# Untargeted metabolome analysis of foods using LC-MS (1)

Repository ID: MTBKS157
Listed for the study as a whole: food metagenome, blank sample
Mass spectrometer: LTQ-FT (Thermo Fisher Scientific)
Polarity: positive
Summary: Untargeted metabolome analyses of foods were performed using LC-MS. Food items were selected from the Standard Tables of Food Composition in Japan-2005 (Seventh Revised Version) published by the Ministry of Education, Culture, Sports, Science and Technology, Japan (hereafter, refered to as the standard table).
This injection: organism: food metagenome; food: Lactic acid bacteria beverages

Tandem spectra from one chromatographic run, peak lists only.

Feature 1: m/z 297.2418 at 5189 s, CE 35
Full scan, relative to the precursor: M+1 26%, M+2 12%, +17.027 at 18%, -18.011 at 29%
-----
197.122 | 90
221.235 | 47
225.202 | 41
237.147 | 40
239.192 | 152
243.012 | 101
251.205 | 51
261.034 | 99
279.180 | 999
288.238 | 42
-----

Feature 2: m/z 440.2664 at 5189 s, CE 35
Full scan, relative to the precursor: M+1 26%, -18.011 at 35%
-----
131.103 | 162
196.929 | 215
206.235 | 104
330.079 | 143
338.180 | 158
353.226 | 315
387.299 | 105
402.326 | 180
405.427 | 537
422.266 | 999
-----

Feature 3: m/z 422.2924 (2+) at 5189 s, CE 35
-----
189.037 | 348
265.088 | 379
273.354 | 334
275.008 | 631
281.329 | 383
328.500 | 342
355.402 | 543
373.307 | 501
377.287 | 339
386.875 | 999
-----

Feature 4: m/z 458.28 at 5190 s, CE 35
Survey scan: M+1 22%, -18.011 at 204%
-----
239.179 | 180
264.160 | 191
335.352 | 183
367.288 | 201
409.354 | 999
413.397 | 241
426.165 | 336
427.132 | 379
440.281 | 807
441.250 | 573
-----

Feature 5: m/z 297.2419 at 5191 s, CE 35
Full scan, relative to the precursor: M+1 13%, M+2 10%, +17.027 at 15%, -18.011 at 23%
-----
183.022 | 25
197.058 | 50
223.048 | 21
225.137 | 74
237.212 | 22
239.199 | 105
243.095 | 55
261.194 | 77
279.198 | 999
-----

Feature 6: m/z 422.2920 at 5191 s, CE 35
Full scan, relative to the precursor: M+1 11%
-----
265.223 | 420
268.986 | 197
279.010 | 162
337.216 | 419
355.415 | 364
357.150 | 201
369.322 | 209
372.906 | 262
391.173 | 227
404.338 | 999
-----

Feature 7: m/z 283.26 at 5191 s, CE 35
-----
135.181 | 55
148.969 | 45
169.104 | 41
177.067 | 41
179.043 | 44
225.002 | 56
237.066 | 53
241.140 | 56
247.261 | 305
265.178 | 999
-----

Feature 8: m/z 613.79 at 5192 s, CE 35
-----
267.266 | 206
324.792 | 246
344.341 | 296
433.312 | 315
577.295 | 379
581.284 | 322
595.300 | 999
596.501 | 256
597.165 | 345
598.567 | 177
-----

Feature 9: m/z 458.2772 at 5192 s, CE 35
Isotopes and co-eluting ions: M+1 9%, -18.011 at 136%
-----
168.943 | 98
311.004 | 107
369.379 | 157
409.316 | 117
410.735 | 164
412.498 | 229
423.195 | 173
427.071 | 84
440.052 | 999
441.075 | 371
-----

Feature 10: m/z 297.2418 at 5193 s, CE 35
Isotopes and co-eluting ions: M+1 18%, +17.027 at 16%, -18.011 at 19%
-----
159.034 | 20
197.110 | 21
237.071 | 45
239.189 | 87
243.052 | 52
261.010 | 60
279.209 | 999
-----

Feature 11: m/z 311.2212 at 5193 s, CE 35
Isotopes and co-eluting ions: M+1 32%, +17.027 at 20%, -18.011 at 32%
-----
182.983 | 38
211.098 | 51
225.054 | 35
238.845 | 36
251.106 | 67
253.127 | 90
269.220 | 31
275.143 | 172
292.732 | 136
293.334 | 999
-----

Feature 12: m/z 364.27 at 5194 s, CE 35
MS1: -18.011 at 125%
-----
118.999 | 215
136.993 | 124
274.006 | 117
283.093 | 403
305.265 | 999
323.230 | 283
329.081 | 233
346.258 | 654
347.092 | 470
355.149 | 175
-----

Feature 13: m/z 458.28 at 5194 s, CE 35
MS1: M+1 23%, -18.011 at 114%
-----
279.100 | 175
352.283 | 169
406.813 | 142
408.968 | 711
423.390 | 264
426.999 | 195
427.682 | 203
439.757 | 999
440.513 | 397
441.211 | 575
-----

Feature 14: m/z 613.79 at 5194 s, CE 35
-----
323.054 | 209
425.897 | 198
496.301 | 388
540.412 | 727
553.530 | 235
565.815 | 348
567.497 | 305
578.298 | 263
596.435 | 999
613.787 | 204
-----

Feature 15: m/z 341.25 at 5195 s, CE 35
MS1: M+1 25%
-----
185.076 | 34
247.206 | 31
249.289 | 49
276.283 | 21
294.335 | 29
297.152 | 30
301.271 | 54
307.250 | 79
324.665 | 262
325.316 | 999
-----

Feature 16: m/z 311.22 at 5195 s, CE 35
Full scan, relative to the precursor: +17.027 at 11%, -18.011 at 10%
-----
141.119 | 25
165.213 | 43
181.179 | 34
225.218 | 52
257.212 | 26
264.952 | 30
267.268 | 23
275.139 | 84
280.196 | 46
293.195 | 999
-----

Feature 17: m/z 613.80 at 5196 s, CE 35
-----
345.282 | 261
463.985 | 445
510.361 | 282
523.228 | 289
537.504 | 288
541.277 | 288
567.100 | 280
595.917 | 999
596.672 | 567
606.026 | 345
-----

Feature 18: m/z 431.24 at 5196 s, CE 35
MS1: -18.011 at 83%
-----
240.986 | 305
246.826 | 411
269.307 | 203
287.004 | 244
315.370 | 516
323.389 | 336
357.135 | 184
397.294 | 580
413.379 | 999
422.203 | 390
-----

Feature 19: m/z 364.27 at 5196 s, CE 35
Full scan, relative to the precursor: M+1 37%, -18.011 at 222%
-----
193.169 | 170
245.056 | 232
270.072 | 214
283.076 | 239
286.729 | 216
305.083 | 415
311.110 | 316
333.220 | 165
346.178 | 889
347.106 | 999
-----

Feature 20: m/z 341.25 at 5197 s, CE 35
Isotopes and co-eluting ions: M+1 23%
-----
249.252 | 24
307.151 | 125
312.215 | 34
324.724 | 130
325.394 | 999
-----

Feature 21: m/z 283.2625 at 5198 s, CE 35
-----
109.037 | 45
135.112 | 68
149.115 | 47
171.047 | 46
183.081 | 79
195.139 | 63
211.251 | 50
225.252 | 183
247.182 | 435
265.199 | 999
-----

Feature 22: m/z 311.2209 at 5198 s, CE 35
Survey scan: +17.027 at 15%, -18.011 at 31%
-----
142.998 | 30
169.093 | 23
183.060 | 25
211.176 | 31
251.283 | 37
253.144 | 94
265.198 | 40
275.285 | 94
283.097 | 44
293.215 | 999
-----

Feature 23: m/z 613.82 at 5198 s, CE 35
-----
300.319 | 229
312.813 | 198
318.917 | 144
333.672 | 266
487.236 | 163
521.402 | 295
550.535 | 135
568.232 | 168
595.364 | 999
596.322 | 958
-----

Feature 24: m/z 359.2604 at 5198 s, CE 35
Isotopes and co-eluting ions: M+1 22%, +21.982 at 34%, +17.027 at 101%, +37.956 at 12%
-----
251.098 | 79
252.230 | 179
265.156 | 80
275.240 | 110
293.191 | 132
310.935 | 145
329.060 | 161
341.722 | 409
342.337 | 999
343.174 | 180
-----

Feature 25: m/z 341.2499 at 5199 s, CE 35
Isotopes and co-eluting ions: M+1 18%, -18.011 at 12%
-----
135.005 | 35
157.089 | 22
217.180 | 22
247.265 | 60
299.129 | 21
305.245 | 32
313.339 | 29
323.243 | 999
-----

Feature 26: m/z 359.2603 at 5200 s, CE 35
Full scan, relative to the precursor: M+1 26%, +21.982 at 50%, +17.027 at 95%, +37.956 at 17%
-----
233.194 | 29
239.256 | 35
247.266 | 73
250.760 | 25
265.131 | 89
323.359 | 37
327.310 | 51
341.259 | 999
344.186 | 28
345.408 | 26
-----

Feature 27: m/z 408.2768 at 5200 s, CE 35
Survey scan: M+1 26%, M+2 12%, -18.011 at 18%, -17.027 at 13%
-----
265.185 | 205
303.035 | 100
323.146 | 71
341.322 | 334
355.255 | 282
359.334 | 412
364.988 | 77
373.165 | 147
390.324 | 999
391.285 | 398
-----

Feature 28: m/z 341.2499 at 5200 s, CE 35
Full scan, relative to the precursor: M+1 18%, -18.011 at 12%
-----
149.190 | 29
160.948 | 36
184.137 | 20
247.219 | 35
249.170 | 60
293.992 | 22
307.267 | 71
309.173 | 26
323.261 | 23
325.197 | 999
-----

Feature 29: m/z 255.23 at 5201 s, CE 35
-----
95.016 | 27
135.026 | 24
143.054 | 24
170.959 | 62
185.091 | 46
197.107 | 37
198.982 | 54
213.055 | 27
219.239 | 225
237.152 | 999
-----

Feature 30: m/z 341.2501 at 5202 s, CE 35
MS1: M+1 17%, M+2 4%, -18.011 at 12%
-----
121.017 | 23
135.092 | 26
247.232 | 76
259.062 | 21
299.294 | 30
305.343 | 47
323.361 | 999
-----
